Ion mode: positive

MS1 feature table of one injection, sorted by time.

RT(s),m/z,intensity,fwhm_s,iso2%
957,643.556,9.7e1,3,-
957,684.589,9.5e1,5,-
957,409.350,8.6e1,3,-
957,484.488,7.4e1,6,-
957,683.574,7.2e1,5,-
957,431.338,6.5e1,13,-
957,407.342,6.3e1,4,-
957,649.651,5.9e1,5,-
957,486.390,5.5e1,6,-
957,349.291,5.3e1,5,-
957,291.257,5.1e1,5,-
957,604.576,1.7e2,6,-
957,537.514,1.6e2,10,-
957,551.520,1.5e2,5,-
957,438.386,1.3e2,20,-
957,421.352,1.2e2,36,-
957,464.408,1.1e2,16,-
957,476.412,1.0e2,59,-
957,698.618,9.1e1,12,-
957,644.512,8.0e1,8,-
957,654.577,8.0e1,7,-
957,701.587,7.0e1,5,-
957,354.297,6.8e1,3,-
957,336.299,5.2e1,8,-
957,368.311,4.7e1,9,-
958,617.535,1.7e2,5,-
958,584.505,1.3e2,9,-
958,662.645,9.6e1,7,-
958,581.575,7.7e1,6,-
958,728.613,6.3e1,5,-
958,623.634,6.1e1,5,-
958,514.532,4.7e1,7,-
958,420.340,4.4e1,6,-
958,706.725,4.4e1,3,-
958,555.584,4.0e1,3,-
958,406.935,3.7e1,4,-
958,678.258,3.7e1,5,-
958,655.561,8.5e1,5,-
958,434.361,6.8e1,7,-
958,313.240,6.5e1,8,-
958,406.340,3.2e1,5,-
959,611.530,1.2e2,10,-
959,640.572,9.6e1,5,-
959,650.654,9.5e1,7,-
959,380.332,7.4e1,5,-
959,273.166,6.8e1,4,-
959,615.525,1.6e2,6,-
959,556.457,1.5e2,7,-
959,569.490,1.4e2,3,-
959,598.523,1.3e2,8,-
959,565.545,1.3e2,6,-
959,613.525,1.3e2,4,-
959,466.417,1.3e2,5,-
959,635.601,9.9e1,4,-
959,363.276,8.5e1,4,-
959,732.607,4.8e1,4,-
959,381.327,4.1e1,5,-
960,498.403,1.4e2,33,-
960,504.443,1.4e2,25,-
960,478.423,1.2e2,18,-
960,377.297,1.1e2,4,-
960,714.604,9.8e1,9,-
960,626.566,9.4e1,5,-
960,143.962,8.8e1,20,-
960,630.596,8.4e1,5,-
960,474.390,8.1e1,3,-
960,186.985,7.2e1,23,-
960,456.438,6.8e1,5,-
960,458.366,5.0e1,7,-
960,760.611,5.0e1,5,-
960,528.553,4.3e1,11,-
960,339.281,3.9e1,7,-
960,453.792,3.2e1,3,-
960,586.501,1.6e2,10,-
960,492.439,1.3e2,13,-
960,544.476,1.2e2,14,-
960,383.325,4.8e1,14,-
960,904.731,4.2e1,4,-
961,559.486,1.6e2,22,-
961,656.563,1.3e2,8,-
961,469.438,1.0e2,9,-
961,657.563,9.1e1,4,-
961,746.583,8.7e1,12,-
961,462.389,8.4e1,7,-
961,409.349,7.9e1,3,-
961,546.493,1.7e2,71,-
961,601.523,1.7e2,17,-
961,608.596,1.5e2,6,-
961,453.408,1.4e2,39,-
961,457.360,9.0e1,5,-
961,664.669,8.7e1,5,-
961,582.479,6.1e1,4,-
961,652.671,6.0e1,5,-
961,389.290,5.4e1,9,-
961,395.338,4.4e1,2,-
961,720.584,4.1e1,5,-
961,556.588,4.0e1,3,-
962,410.353,1.4e2,10,-
962,554.562,1.4e2,23,-
962,648.632,1.0e2,7,-
